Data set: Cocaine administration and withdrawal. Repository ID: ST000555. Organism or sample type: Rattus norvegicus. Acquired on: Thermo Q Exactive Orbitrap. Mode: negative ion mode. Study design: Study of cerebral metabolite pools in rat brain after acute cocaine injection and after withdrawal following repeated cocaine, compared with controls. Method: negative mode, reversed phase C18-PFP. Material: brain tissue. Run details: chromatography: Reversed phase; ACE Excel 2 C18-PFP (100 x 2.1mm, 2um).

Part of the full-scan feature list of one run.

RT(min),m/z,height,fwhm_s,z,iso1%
5.65,928.4,1.4e4,7,-,-
5.65,674.8,1.2e4,11,-,-
5.65,909.6,1.2e4,3,-,-
5.65,941.3,9.4e3,4,-,-
5.65,652.8,8.7e3,3,-,-
5.65,805.4,6.8e3,5,-,-
5.65,785.6,6.3e3,5,-,-
5.65,723.3,6.0e3,6,-,-
5.65,829.8,1.3e4,3,-,-
5.65,982.0,1.3e4,3,-,-
5.65,664.8,1.0e4,3,1,66
5.65,706.6,9.3e3,2,-,-
5.65,946.2,7.5e3,6,-,-
5.65,547.6,6.5e3,8,-,-
5.66,257.3,2.9e4,2,-,-
5.66,924.3,2.2e4,6,-,-
5.66,885.6,1.6e4,2,-,-
5.66,878.6,1.5e4,4,-,-
5.66,701.6,1.1e4,6,-,-
5.66,355.1,1.1e4,3,-,-
5.66,798.7,1.1e4,8,-,-
5.66,952.6,8.9e3,9,-,-
5.66,530.6,7.7e3,2,-,-
5.66,306.4,7.5e3,3,-,-
5.66,271.3,7.3e3,2,-,-
5.66,440.7,6.4e3,2,-,-
5.67,295.3,2.7e4,2,-,-
5.67,219.2,2.5e4,3,1,26
5.67,900.4,2.3e4,3,-,-
5.67,910.3,2.2e4,5,-,-
5.67,289.2,1.7e4,2,-,-
5.67,994.1,1.6e4,8,1,46
5.67,392.0,1.4e4,3,-,-
5.67,979.5,1.3e4,2,-,-
5.67,455.3,1.1e4,2,-,-
5.67,797.7,1.0e4,8,-,-
5.67,781.7,1.0e4,3,-,-
5.67,544.0,9.8e3,2,-,-
5.67,868.5,7.6e3,3,-,-
5.67,529.5,7.5e3,4,-,-
5.67,784.1,7.5e3,4,-,-
5.67,815.9,6.4e3,3,-,-
5.67,689.5,3.8e4,11,-,-
5.67,896.2,3.4e4,9,-,-
5.67,958.9,2.1e4,5,-,-
5.67,348.5,1.3e4,2,-,-
5.67,852.7,1.2e4,4,-,-
5.67,942.1,1.1e4,8,-,-
5.67,781.2,9.0e3,10,-,-
5.67,792.2,6.3e3,4,-,-
5.68,883.5,2.3e4,7,-,-
5.68,835.6,2.2e4,10,-,-
5.68,979.0,1.8e4,5,-,-
5.68,924.9,1.6e4,3,-,-
5.68,282.4,1.5e4,4,-,-
5.68,930.4,1.4e4,4,1,77
5.68,666.8,1.4e4,2,-,-
5.68,824.4,1.4e4,2,-,-
5.68,914.4,1.4e4,3,1,92
5.68,837.7,1.3e4,12,1,58
5.68,604.3,1.2e4,2,-,-
5.68,324.5,1.2e4,6,-,-
5.68,537.5,1.0e4,4,-,-
5.68,617.5,1.0e4,4,-,-
5.68,734.5,1.0e4,3,-,-
5.68,845.0,9.2e3,3,-,-
5.68,654.2,8.9e3,4,-,-
5.68,908.3,7.9e3,4,-,-
5.68,907.7,7.6e3,6,-,-
5.68,472.5,6.4e3,2,-,-
5.68,880.5,6.3e3,4,-,-
5.68,523.4,6.3e3,4,-,-
5.68,601.6,6.2e3,5,-,-
5.68,433.3,5.6e3,4,-,-
5.69,840.2,3.2e4,8,-,-
5.69,898.3,2.9e4,8,-,-
5.69,771.9,2.9e4,7,-,-
5.69,886.1,2.4e4,4,-,-
5.69,634.0,2.0e4,2,-,-
5.69,567.5,2.0e4,3,-,-
5.69,858.6,1.9e4,6,-,-
5.69,691.8,1.2e4,5,-,-
5.69,621.7,1.1e4,5,-,-
5.69,383.2,9.7e3,2,-,-
5.69,628.3,9.5e3,4,-,-
5.69,181.1,8.0e3,3,-,-
5.69,619.6,7.8e3,5,-,-
5.69,407.5,7.0e3,6,-,-
5.69,342.9,6.7e3,4,-,-
5.69,340.5,6.3e3,4,-,-
5.69,528.3,5.8e3,3,-,-
5.69,298.4,3.9e4,2,-,-
5.69,980.1,2.1e4,6,-,-
5.69,908.9,1.4e4,2,-,-
5.69,603.0,9.9e3,3,-,-
5.69,684.0,8.9e3,3,-,-
5.69,778.2,8.5e3,2,-,-
5.69,970.8,7.9e3,4,-,-
5.69,947.4,6.6e3,4,-,-
5.69,639.5,6.5e3,5,-,-
